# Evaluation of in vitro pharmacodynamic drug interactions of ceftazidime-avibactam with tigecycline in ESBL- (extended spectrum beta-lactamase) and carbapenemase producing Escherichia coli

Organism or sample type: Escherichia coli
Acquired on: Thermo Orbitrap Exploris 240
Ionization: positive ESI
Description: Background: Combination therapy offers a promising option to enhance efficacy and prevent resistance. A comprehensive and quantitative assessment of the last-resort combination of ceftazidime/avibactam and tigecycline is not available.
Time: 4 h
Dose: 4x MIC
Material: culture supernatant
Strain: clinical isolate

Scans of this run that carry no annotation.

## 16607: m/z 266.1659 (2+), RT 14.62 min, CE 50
strong (>30%): 70.0650 84.0807 228.4221
medium (5-30%): 60.0556 69.0698 86.0965 88.0396 110.0709 112.0869 129.1025 130.0861 157.1093 174.1343 183.1496 225.1712 242.1981 249.1351
weak (<5%): 72.0809

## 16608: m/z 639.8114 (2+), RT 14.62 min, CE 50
strong (>30%): 228.4251
medium (5-30%): 139.7725 143.0815 228.3953 268.1314 327.4267 349.7151 351.6685 368.5162 639.8082

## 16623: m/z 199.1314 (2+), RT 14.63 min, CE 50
strong (>30%): 84.0807 110.0707 156.0765 228.4171
medium (5-30%): 51.2850 56.0493 67.0544 69.7647 70.0287 70.0651 82.0651 85.0394 86.0966 96.8234 116.0346 137.3475 201.9791 233.1192

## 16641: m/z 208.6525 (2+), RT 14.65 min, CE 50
strong (>30%): 70.0650 84.0807
medium (5-30%): 50.4300 60.0442 60.0557 71.3834 84.0444 86.0965 112.0868 129.1558 130.0863 157.1080 181.0975 228.4016 228.4311 242.1976

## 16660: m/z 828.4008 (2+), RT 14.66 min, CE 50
strong (>30%): 171.0763 228.4171 388.2171 1240.5889
medium (5-30%): 173.0263 806.7274 1288.8937 1292.8252

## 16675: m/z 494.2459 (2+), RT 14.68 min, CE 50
strong (>30%): 129.1016 228.4241 331.2087 372.7040 744.3980
medium (5-30%): 145.0612 173.0550 175.1198 186.7030 287.1119 356.3050 440.5349 446.2334 520.1180

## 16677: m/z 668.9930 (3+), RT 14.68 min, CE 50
strong (>30%): 228.4172 647.9968
medium (5-30%): 159.1120 187.1088 275.4211 366.0414 647.6613 938.7713 1493.8245 1823.4825

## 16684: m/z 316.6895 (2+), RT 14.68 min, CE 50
strong (>30%): 84.0806
medium (5-30%): 70.0651 71.4832 72.0805 74.0599 86.0965 104.0592 112.0869 129.1017 130.0865 132.3265 223.1183 228.3917 228.4286 241.1300 258.1573 321.1701 457.7151

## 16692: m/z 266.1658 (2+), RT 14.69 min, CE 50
strong (>30%): 70.0649 84.0806 228.4047
medium (5-30%): 60.0556 69.0699 86.0966 88.0394 110.0713 112.0871 129.1028 130.0864 157.1082 183.1492 225.1706 228.4365 242.1980
weak (<5%): 72.0807 249.1364

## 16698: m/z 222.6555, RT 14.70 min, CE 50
strong (>30%): 70.0650
medium (5-30%): 52.5165 60.0555 60.8720 90.6191 105.5920 126.9096 130.7454

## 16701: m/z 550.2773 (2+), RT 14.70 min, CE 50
strong (>30%): 125.0487 129.1025 130.3819 148.6119 225.6631 228.3865 228.3988 228.4456 228.4946 250.0041 279.7220 413.4018

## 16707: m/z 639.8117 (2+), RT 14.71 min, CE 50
strong (>30%): 228.4086 582.3018 639.8112
medium (5-30%): 143.0805 171.0763 175.1175 197.3997 294.1517 319.3798 425.2080 500.1712 582.7966 950.4755

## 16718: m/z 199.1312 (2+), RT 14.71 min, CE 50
strong (>30%): 84.0805 86.0962 110.0714 228.4170
medium (5-30%): 56.0494 58.5262 63.3500 69.0693 70.0287 70.0653 72.0808 74.0968 95.8777 103.8913 116.0335 156.0770 277.6641 296.7902

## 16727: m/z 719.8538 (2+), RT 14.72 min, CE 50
strong (>30%): 228.4019 228.4346 634.8064 719.8551
medium (5-30%): 171.0765 541.2527 635.3051 718.3420 984.4438

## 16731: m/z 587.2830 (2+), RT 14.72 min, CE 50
strong (>30%): 228.4223
medium (5-30%): 165.0071 303.1780 372.1964 587.2828

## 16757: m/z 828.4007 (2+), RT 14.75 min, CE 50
strong (>30%): 171.0767 228.4295 300.1186 388.2161 756.3804 828.4069 1240.5944 1268.5887
medium (5-30%): 186.3006 228.4062 272.1212 1155.5101

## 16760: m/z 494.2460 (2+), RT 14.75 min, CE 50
strong (>30%): 129.1025 143.4403 173.0556 175.1192 228.4043 228.4350 331.2087 372.7040 446.2320 744.3941
medium (5-30%): 518.9589

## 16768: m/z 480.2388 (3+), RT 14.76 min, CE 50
strong (>30%): 228.4171 501.2433 578.2841
medium (5-30%): 155.2065 171.0758 175.1184 190.9020 549.7599

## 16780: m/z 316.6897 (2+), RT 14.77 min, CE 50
strong (>30%): 84.0806
medium (5-30%): 70.0651 74.0601 86.0962 112.0866 129.1019 130.0862 147.1127 197.1034 223.1194 228.4094 241.1296 258.1558 486.2679
weak (<5%): 84.0445 95.0607 115.0868 414.2853

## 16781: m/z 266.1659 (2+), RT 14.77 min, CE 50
strong (>30%): 70.0650 84.0806
medium (5-30%): 60.0555 67.0547 69.0700 86.0966 110.0711 112.0869 121.0836 129.1024 130.0863 147.1137 157.1087 174.1358 225.1708 228.4127 231.1241 270.1931

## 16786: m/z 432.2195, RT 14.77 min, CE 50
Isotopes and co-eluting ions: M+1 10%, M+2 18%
strong (>30%): 70.0653 228.4244
medium (5-30%): 57.5364 60.8667 102.4469 111.0444 228.3942

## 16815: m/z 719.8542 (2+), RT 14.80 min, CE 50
strong (>30%): 719.8549
medium (5-30%): 152.0819 171.0764 228.4029 228.4346 264.8062 383.4093 541.2556 626.2912 634.8024 635.3067

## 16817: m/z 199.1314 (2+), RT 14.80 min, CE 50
strong (>30%): 84.0806 86.0964 110.0711 228.4169
medium (5-30%): 60.4127 69.0698 70.0289 70.0655 72.0808 83.1020 97.5853 130.6056 130.6423 154.8911 159.0194 173.2368 218.3694

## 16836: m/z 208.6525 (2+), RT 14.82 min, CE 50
strong (>30%): 70.0649 84.0806 228.4048
medium (5-30%): 56.0493 60.0558 69.0698 84.0444 86.0965 112.0870 116.0705 175.1190 181.0976 228.4370 288.2037
weak (<5%): 59.7959 129.1027 156.1130 157.1089

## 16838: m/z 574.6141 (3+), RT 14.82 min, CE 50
strong (>30%): 228.4093
medium (5-30%): 159.0774 178.0628 195.0884 223.4528 276.8096 325.7991 740.8883 784.5593 1573.1560

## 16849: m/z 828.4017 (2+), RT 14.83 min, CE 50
strong (>30%): 171.0770 228.4177
medium (5-30%): 200.7996 218.3278 300.1199 312.8961 388.2168 589.2399 645.2380 667.6716 679.1583 1235.8623 1240.5909 1241.5905 1318.4286

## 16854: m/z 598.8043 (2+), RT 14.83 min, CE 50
strong (>30%): 228.3999 228.4318 598.8091
medium (5-30%): 161.4691 191.9049 289.3962 646.2028 890.6413

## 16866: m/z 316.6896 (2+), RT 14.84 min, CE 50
strong (>30%): 84.0806
medium (5-30%): 70.0650 72.0807 74.0600 86.0965 112.0869 115.0864 129.1024 130.0861 147.1124 223.1196 228.4025 228.4317 241.1305 258.1562
weak (<5%): 199.1074 404.5323 414.2847

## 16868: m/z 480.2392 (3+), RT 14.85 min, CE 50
strong (>30%): 158.0918 171.0760 187.1344 228.3985 228.4284 360.2538 501.2454 578.2805 1132.9973
medium (5-30%): 161.0894 388.1977 469.4170

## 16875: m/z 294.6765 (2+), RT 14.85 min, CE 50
strong (>30%): 84.0805 197.1034 228.4286
medium (5-30%): 68.0978 70.0652 70.5639 77.7275 86.0965 93.7799 104.7630 125.8674 129.1021 130.0861 133.3270 216.1454 228.3978 275.5484 330.5439
